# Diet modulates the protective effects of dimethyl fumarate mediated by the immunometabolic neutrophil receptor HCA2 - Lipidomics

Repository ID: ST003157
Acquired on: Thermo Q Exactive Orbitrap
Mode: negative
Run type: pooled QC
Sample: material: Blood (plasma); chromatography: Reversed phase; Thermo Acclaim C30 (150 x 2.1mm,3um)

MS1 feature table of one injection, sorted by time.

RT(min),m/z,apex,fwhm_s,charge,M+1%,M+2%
18.31,696.655,3.8e5,9,1,49,12
18.31,650.649,2.3e5,9,1,50,11
18.31,686.627,1.7e5,9,1,47,33
18.31,713.646,1.2e5,9,1,42,12
18.34,1038.795,3.3e4,16,1,74,-
18.34,868.745,3.2e4,9,1,61,-
18.38,733.619,2.9e4,7,1,58,-
18.43,694.676,6.9e4,13,1,45,-
18.46,740.682,5.5e4,14,1,47,-
18.46,724.687,5.1e4,10,1,49,-
18.48,988.780,2.1e5,13,1,63,30
18.48,708.656,1.8e5,9,1,51,-
18.48,662.650,1.2e5,9,1,53,14
18.48,698.627,7.9e4,11,1,54,39
18.48,725.646,6.3e4,9,1,39,-
18.48,1011.816,3.0e4,10,-,-,-
18.50,1056.769,4.5e4,13,1,76,48
18.53,1014.792,5.8e4,31,1,76,-
18.53,1124.756,2.9e4,14,1,71,55
18.68,964.780,3.0e4,21,1,62,-
18.70,945.681,3.7e4,9,1,63,-
18.81,680.661,4.0e4,8,-,-,-
18.84,710.672,3.4e4,14,1,48,-
18.87,505.502,3.4e4,10,1,41,-
18.87,754.698,3.1e4,13,1,56,-
18.87,708.692,2.9e4,11,1,46,-
18.92,738.703,9.8e4,12,1,52,-
18.92,784.709,4.7e4,10,1,44,-
18.92,774.680,3.4e4,10,1,62,39
18.98,722.672,5.1e4,11,1,61,-
18.98,676.666,3.2e4,10,1,43,-
19.04,731.603,4.8e4,8,1,55,-
19.04,1040.811,4.4e4,11,1,64,-
19.14,1012.731,3.9e4,9,1,69,-
19.24,724.687,3.7e4,12,1,55,-
19.24,1042.826,3.0e4,31,1,54,-
19.26,1016.812,7.5e4,28,1,67,-
19.30,722.707,7.5e4,11,1,48,-
19.30,768.713,6.8e4,13,1,61,-
19.30,794.729,4.2e4,11,-,-,-
19.30,758.685,3.4e4,11,1,50,-
19.32,752.717,4.8e4,7,1,43,-
19.35,720.691,3.0e4,10,1,57,-
19.38,999.725,3.1e5,10,1,67,24
19.38,988.730,5.1e4,10,1,69,-
19.47,892.809,4.1e4,60,-,-,-
19.47,978.764,3.1e4,68,-,-,-
19.49,860.851,3.2e5,76,-,-,-
19.49,928.839,2.6e5,85,-,-,-
19.49,996.826,1.9e5,62,-,-,-
19.49,741.867,8.1e4,142,-,-,-
19.49,1132.802,7.6e4,66,-,-,-
19.49,905.067,5.1e4,110,-,-,-
19.49,1024.858,4.3e4,67,-,-,-
19.49,1136.789,4.2e4,78,1,32,43
19.49,1013.817,4.1e4,76,1,92,-
19.49,1190.759,3.2e4,93,-,-,-
19.49,758.870,3.1e4,33,-,-,-
19.49,935.799,3.1e4,60,-,-,-
19.49,974.815,3.1e4,49,-,-,-
19.49,959.847,3.0e4,74,-,-,-
19.53,1064.815,1.1e5,68,-,-,-
19.53,986.797,1.1e5,71,1,25,-
19.53,1200.791,4.7e4,68,-,-,-
19.53,1214.806,3.6e4,63,-,-,-
19.53,1268.777,3.4e4,51,-,-,-
19.53,1038.816,3.2e4,68,1,43,-
19.53,823.870,3.2e4,95,-,-,-
19.53,891.858,3.1e4,67,-,-,-
19.53,783.835,2.9e4,62,-,-,-
19.57,1146.818,6.6e4,66,-,-,-
19.57,852.819,5.9e4,66,1,20,-
19.57,970.828,5.3e4,60,-,-,-
19.57,877.841,4.9e4,86,1,67,-
19.57,780.879,4.5e4,88,-,-,-
19.57,934.828,3.9e4,62,-,-,-
19.57,960.799,3.9e4,61,-,-,-
19.57,1081.803,3.3e4,64,1,85,-
19.57,835.858,3.1e4,42,-,-,-
19.60,874.867,2.1e5,78,-,-,-
19.60,1010.842,1.3e5,66,-,-,-
19.60,1054.785,6.6e4,101,1,29,50
19.60,902.840,6.1e4,66,1,27,-
19.60,848.867,4.5e4,71,-,-,-
19.60,762.854,3.4e4,134,-,-,-
19.60,984.844,3.2e4,69,-,-,-
19.60,1028.787,3.1e4,62,-,-,-
19.64,942.854,1.7e5,94,-,-,-
19.64,850.822,1.7e5,76,-,-,-
19.64,918.810,1.4e5,75,-,-,-
19.64,864.838,1.0e5,76,-,-,-
19.64,932.826,9.9e4,69,-,-,-
19.64,1000.813,7.7e4,88,-,-,-
19.64,1068.800,5.8e4,82,-,-,-
19.64,908.782,5.1e4,65,-,-,-
19.64,807.883,4.3e4,87,-,-,-
19.64,976.768,3.7e4,88,-,-,-
19.64,824.822,3.7e4,60,-,-,-
19.64,565.559,3.5e4,77,-,-,-
19.64,1044.753,3.0e4,59,-,-,-
19.64,1070.799,2.9e4,80,-,-,-
19.69,782.728,3.2e4,11,-,-,-
19.69,866.838,3.1e4,71,-,-,-
19.69,1034.808,2.8e4,62,-,-,-
19.73,1122.771,5.4e4,62,-,-,-
19.77,840.795,4.3e4,86,-,-,-
19.82,919.812,3.1e4,81,-,-,-
19.82,944.817,2.9e4,81,-,-,-
19.85,806.879,2.4e5,124,-,-,-
19.85,673.879,9.1e4,145,-,-,-
19.85,1078.830,8.0e4,71,1,27,-
19.85,888.883,6.4e4,73,-,-,-
19.85,830.843,4.2e4,127,-,-,-
19.85,916.856,4.0e4,68,-,-,-
19.85,626.876,3.8e4,95,-,-,-
19.85,943.859,3.1e4,60,-,-,-
19.85,898.830,3.1e4,78,-,-,-
19.90,698.876,8.9e4,109,-,-,-
19.90,766.863,7.9e4,99,1,26,-
19.90,784.832,7.4e4,127,-,-,-
19.90,739.895,4.3e4,82,1,34,-
19.90,715.847,3.2e4,88,-,-,-
19.90,997.832,3.0e4,66,-,-,-
19.90,810.865,2.9e4,97,-,-,-
19.94,834.852,6.2e4,78,-,-,-
19.94,851.825,3.3e4,77,-,-,-
19.94,867.812,3.0e4,97,-,-,-
19.98,820.894,6.6e4,87,-,-,-
19.98,920.806,5.3e4,76,-,-,-
19.98,973.054,3.6e4,102,-,-,-
19.98,755.881,3.5e4,81,-,-,-
19.98,756.834,3.4e4,96,-,-,-
20.01,809.853,6.1e4,78,-,-,-
20.05,796.744,5.5e4,10,-,-,-
20.05,750.737,3.7e4,10,-,-,-
20.05,875.872,3.6e4,71,-,-,-
20.09,861.857,4.5e4,81,-,-,-
20.09,690.450,3.8e4,23,1,42,-
20.13,676.398,1.8e5,26,1,46,39
20.13,686.427,1.1e5,26,1,43,-
20.13,704.429,1.1e5,51,1,43,-
20.13,666.369,8.1e4,23,1,42,79
20.13,694.400,5.8e4,45,-,-,-
20.13,842.791,3.6e4,80,-,-,-
20.16,568.842,7.0e4,83,-,-,-
20.16,704.819,5.9e4,83,-,-,-
20.16,772.806,5.4e4,88,-,-,-
20.16,638.827,5.3e4,56,-,-,-
20.16,712.892,5.0e4,117,-,-,-
20.16,1119.909,4.5e4,18,1,73,-
20.16,706.817,4.1e4,83,-,-,-
20.16,644.904,4.1e4,104,-,-,-
20.16,798.848,3.7e4,88,-,-,-
20.20,578.870,3.3e5,110,-,-,-
20.20,738.891,2.9e5,134,-,-,-
20.20,714.847,2.5e5,113,-,-,-
20.20,316.948,1.5e5,109,-,-,-
20.20,630.888,9.1e4,115,-,-,-
20.20,512.879,7.6e4,113,-,-,-
20.20,725.880,7.6e4,97,1,44,-
20.20,562.900,5.0e4,104,-,-,-
20.20,671.907,4.4e4,95,1,41,-
20.20,469.914,3.9e4,109,-,-,-
20.20,687.894,3.9e4,153,-,-,-
20.20,658.893,3.7e4,86,-,-,-
20.20,700.479,3.6e4,80,1,36,-
20.20,330.964,3.1e4,109,-,-,-
20.20,700.444,3.1e4,44,-,-,-
20.24,646.859,3.1e5,90,1,11,32
20.24,510.882,2.5e5,113,-,-,-
20.24,660.874,1.3e5,85,-,-,-
20.24,728.862,1.2e5,104,-,-,-
20.24,605.890,1.2e5,117,-,-,-
20.24,580.867,1.0e5,83,-,-,-
20.24,716.844,9.6e4,91,-,-,-
20.24,752.906,7.4e4,94,-,-,-
20.24,663.849,4.1e4,94,-,-,-
20.24,731.837,4.0e4,163,-,-,-
20.24,662.871,3.9e4,83,-,-,-
20.24,694.866,3.6e4,152,-,-,-
20.24,306.919,3.4e4,99,-,-,-
20.24,494.912,2.9e4,77,-,-,-
20.24,502.850,2.9e4,75,-,-,-
20.29,616.930,9.1e4,122,-,-,-
20.33,524.898,8.0e4,112,-,-,-
20.33,548.943,6.0e4,112,-,-,-
20.38,534.927,3.5e5,117,-,-,-
20.38,452.924,3.3e5,113,1,8,-
20.38,978.852,1.1e5,11,1,74,-
20.38,1390.053,1.0e5,17,1,73,31
20.38,590.904,4.5e4,109,-,-,-
20.38,593.589,3.9e4,70,1,61,-
20.38,1412.034,3.4e4,17,1,83,-
20.38,393.172,3.2e4,152,-,-,-
20.43,384.936,1.4e5,112,-,-,-
20.43,565.127,1.0e5,97,-,-,-
20.43,684.918,8.2e4,88,-,-,-
20.43,619.906,4.7e4,115,-,-,-
20.43,551.918,3.7e4,95,-,-,-
20.43,374.907,3.5e4,37,-,-,-
20.47,670.904,3.1e5,136,-,-,-
20.47,1094.922,4.7e4,11,-,-,-
20.47,730.860,4.2e4,85,-,-,-
20.52,782.835,2.0e5,127,-,-,-
20.52,796.850,1.1e5,99,-,-,-
20.52,954.852,7.0e4,14,1,60,-
20.52,929.842,5.9e4,20,-,-,-
20.52,945.828,4.7e4,17,-,-,-
20.57,657.891,9.0e4,102,-,-,-
20.57,774.804,3.9e4,88,-,-,-
20.57,579.873,3.4e4,81,-,-,-
20.57,527.873,3.2e4,110,-,-,-
20.61,1121.923,1.1e5,22,1,90,-
20.61,701.103,7.7e4,124,-,-,-
20.61,595.861,4.9e4,86,-,-,-
20.61,706.427,4.1e4,58,-,-,-
20.61,696.397,4.0e4,51,-,-,-
20.61,398.951,4.0e4,115,-,-,-
20.61,1189.911,3.6e4,25,-,-,-
20.61,607.605,3.3e4,59,1,41,-
20.66,351.135,5.5e4,65,-,-,-
20.66,966.853,5.4e4,11,-,-,-
20.70,293.176,1.4e5,123,1,21,-
20.70,1095.910,8.7e4,25,1,68,26
20.75,1053.887,2.3e5,11,-,-,-
20.75,438.099,4.6e4,22,-,-,-
20.75,352.854,3.2e4,42,-,-,-
20.75,1004.867,2.9e4,8,1,99,-
20.80,378.154,1.3e5,65,1,34,-
20.80,339.200,1.1e5,300,-,-,-
20.80,497.139,9.7e4,97,1,24,-
20.80,930.851,7.2e4,19,1,56,-
20.80,519.150,3.8e4,122,1,28,-
20.80,428.070,3.6e4,22,-,-,-
20.80,409.312,3.3e4,125,-,-,-
20.80,527.448,3.2e4,14,-,-,-
20.84,980.868,2.0e5,11,1,61,-
20.84,537.901,1.1e5,20,-,-,-
20.84,961.789,9.4e4,11,1,69,-
20.84,714.458,9.0e4,65,1,43,-
20.84,633.115,8.4e4,101,1,24,-
20.84,742.489,6.8e4,36,1,42,-
20.84,769.089,6.8e4,20,-,-,-
20.84,442.895,6.7e4,113,-,-,-
20.84,658.394,4.2e4,17,-,-,-
20.84,535.930,3.9e4,92,1,41,-
20.84,770.521,3.8e4,44,1,63,-
20.84,456.910,2.9e4,94,-,-,-
20.89,714.846,2.6e5,14,1,16,31
20.89,996.825,1.2e5,14,-,-,-
20.89,592.886,1.2e5,22,-,-,-
20.89,986.795,8.3e4,14,1,23,-
20.89,766.862,7.3e4,14,-,-,-
20.89,732.460,6.5e4,17,1,66,47
20.89,752.905,6.2e4,20,-,-,-
20.89,704.818,5.9e4,17,-,-,-
20.89,760.491,5.9e4,11,-,-,-
20.89,772.805,5.2e4,14,-,-,-
20.89,852.818,4.6e4,14,-,-,-
20.89,595.860,4.5e4,17,-,-,-
20.89,500.853,4.4e4,97,-,-,-
20.89,904.836,4.4e4,11,1,46,-
20.89,905.066,4.4e4,17,-,-,-
20.89,722.431,4.3e4,14,1,53,68
20.89,570.838,4.3e4,17,-,-,-
20.89,1068.799,4.3e4,17,-,-,-
20.89,1122.771,4.0e4,17,-,-,-
20.89,970.832,3.9e4,14,-,-,-
20.89,910.777,3.7e4,17,-,-,-
20.89,594.882,3.7e4,28,-,-,-
20.89,976.768,3.5e4,14,-,-,-
20.89,731.835,3.3e4,20,-,-,-
20.89,916.853,3.1e4,11,-,-,-
20.93,792.862,3.3e5,14,1,15,-
20.93,738.890,2.8e5,17,1,13,-
20.93,860.850,2.6e5,14,1,13,-
20.93,806.878,2.2e5,17,1,14,-
20.93,928.838,2.1e5,14,-,-,-
20.93,782.833,1.9e5,14,1,13,34
20.93,874.865,1.7e5,14,1,16,-
20.93,956.868,1.5e5,14,1,48,-
20.93,850.821,1.4e5,14,-,-,-
20.93,918.809,1.3e5,14,-,-,-
20.93,728.861,1.1e5,17,-,-,-
20.93,796.849,1.0e5,14,1,14,33
20.93,1010.841,8.8e4,14,-,-,-
20.93,864.837,8.5e4,14,-,-,-
20.93,932.824,8.3e4,14,-,-,-
20.93,1064.813,8.2e4,14,-,-,-
20.93,1000.812,6.8e4,14,-,-,-
20.93,636.830,6.6e4,17,-,-,-
20.93,741.865,6.4e4,17,1,44,-
20.93,837.077,5.9e4,20,-,-,-
20.93,820.893,5.8e4,14,-,-,-
20.93,840.794,5.3e4,14,-,-,-
20.93,1054.784,5.3e4,14,-,-,-
20.93,809.852,5.1e4,17,-,-,-
20.93,834.851,4.9e4,14,-,-,-
20.93,945.827,4.6e4,14,1,92,-
20.93,663.849,4.6e4,17,-,-,-
20.93,920.805,4.2e4,14,1,37,56
20.93,774.802,4.0e4,14,-,-,-
20.93,706.816,3.9e4,17,-,-,-
20.93,780.878,3.9e4,14,-,-,-
20.93,973.053,3.8e4,14,-,-,-
20.93,877.840,3.6e4,14,-,-,-
20.93,687.892,3.5e4,17,-,-,-
20.93,712.890,3.5e4,20,-,-,-
20.93,1024.858,3.3e4,14,-,-,-
20.93,908.781,3.2e4,17,-,-,-
20.93,799.823,3.2e4,14,-,-,-
20.93,934.825,3.1e4,14,-,-,-
20.98,621.620,4.0e4,94,-,-,-
21.03,429.151,9.3e4,68,1,22,-
21.03,326.188,3.7e4,231,-,-,-
21.17,932.866,1.0e5,14,1,66,-
21.17,958.882,8.5e4,16,1,69,-
21.21,1365.977,1.3e5,132,1,32,-
21.21,1123.937,1.0e5,24,1,74,28
21.21,527.447,7.1e4,13,-,-,-
21.21,366.869,3.1e4,33,-,-,-
21.26,649.651,5.6e4,44,1,38,-
21.26,635.636,3.4e4,80,1,47,-
21.26,663.667,3.4e4,66,1,50,-
21.26,1097.921,3.0e4,25,1,79,-
21.31,946.882,2.9e4,13,1,63,-
21.34,325.185,1.8e5,421,-,-,-
21.34,1053.887,3.5e4,19,-,-,-
21.34,889.716,3.3e4,10,-,-,-
21.34,353.201,3.0e4,179,-,-,-
21.39,578.869,3.1e5,11,1,9,32
21.39,792.861,3.0e5,11,1,12,-
21.39,670.902,2.7e5,11,-,-,-
21.39,646.857,2.7e5,11,-,-,-
21.39,714.845,2.3e5,11,-,-,-
21.39,738.890,2.3e5,11,-,-,-
21.39,510.882,2.2e5,11,-,-,-
21.39,806.877,1.7e5,11,-,-,-
21.39,860.849,1.6e5,11,-,-,-
21.39,782.832,1.5e5,11,-,-,-
21.39,928.836,1.2e5,11,-,-,-
21.39,660.873,1.1e5,11,-,-,-
21.39,592.885,1.1e5,11,-,-,-
21.39,874.865,1.0e5,11,-,-,-
21.39,850.820,9.9e4,11,-,-,-
21.39,728.860,9.8e4,11,-,-,-
21.39,537.901,9.0e4,16,-,-,-
21.39,565.126,8.8e4,13,-,-,-
21.39,605.889,8.3e4,13,-,-,-
21.39,648.855,7.9e4,11,-,-,-
21.39,512.879,7.7e4,11,-,-,-
21.39,568.841,7.4e4,11,-,-,-
21.39,633.114,7.3e4,11,-,-,-
21.39,918.808,7.1e4,11,-,-,-
21.39,942.852,7.1e4,11,-,-,-
21.39,636.829,6.9e4,11,-,-,-
21.39,630.887,6.9e4,11,-,-,-
21.39,796.848,6.8e4,13,-,-,-
21.39,524.897,6.8e4,11,-,-,-
21.39,996.825,6.8e4,11,-,-,-
21.39,716.842,6.7e4,13,-,-,-
21.39,701.101,6.6e4,13,-,-,-
21.39,616.930,6.5e4,13,-,-,-
21.39,864.836,6.4e4,11,-,-,-
21.39,442.894,5.8e4,11,-,-,-
21.39,698.874,5.4e4,11,-,-,-
21.39,752.905,5.3e4,13,-,-,-
21.39,684.917,5.3e4,11,-,-,-
21.39,1010.841,5.3e4,11,-,-,-
21.39,704.817,5.3e4,11,-,-,-
21.39,784.830,5.1e4,13,-,-,-
21.39,932.823,4.9e4,11,-,-,-
21.39,986.795,4.8e4,11,-,-,-
21.39,1000.809,4.5e4,16,-,-,-
21.39,766.861,4.5e4,11,-,-,-
21.39,500.853,4.4e4,13,-,-,-
21.39,1064.812,4.2e4,11,-,-,-
21.39,820.893,4.1e4,13,-,-,-
21.39,772.803,3.7e4,13,-,-,-
21.39,535.930,3.7e4,11,-,-,-
21.39,888.883,3.7e4,13,-,-,-
21.39,297.153,3.5e4,167,-,-,-
21.39,662.871,3.4e4,11,-,-,-
21.39,638.826,3.4e4,11,-,-,-
21.39,712.889,3.4e4,13,-,-,-
21.39,570.837,3.4e4,11,-,-,-
21.39,594.882,3.3e4,13,-,-,-
21.39,956.869,3.2e4,11,-,-,-
21.39,852.816,3.2e4,14,-,-,-
21.39,1078.827,3.2e4,11,-,-,-
21.43,960.898,4.7e4,16,1,63,-
21.48,1465.971,1.8e5,108,1,31,-
21.48,1265.983,8.2e4,205,-,-,-
21.48,1486.164,6.2e4,16,1,104,60
21.48,1965.934,5.9e4,68,-,-,-
21.53,1165.992,4.4e4,129,-,-,-
21.58,311.169,1.1e5,355,1,21,-
21.58,677.683,4.5e4,47,1,47,-
21.58,691.698,3.2e4,52,1,53,-
21.67,548.943,4.9e4,14,-,-,-
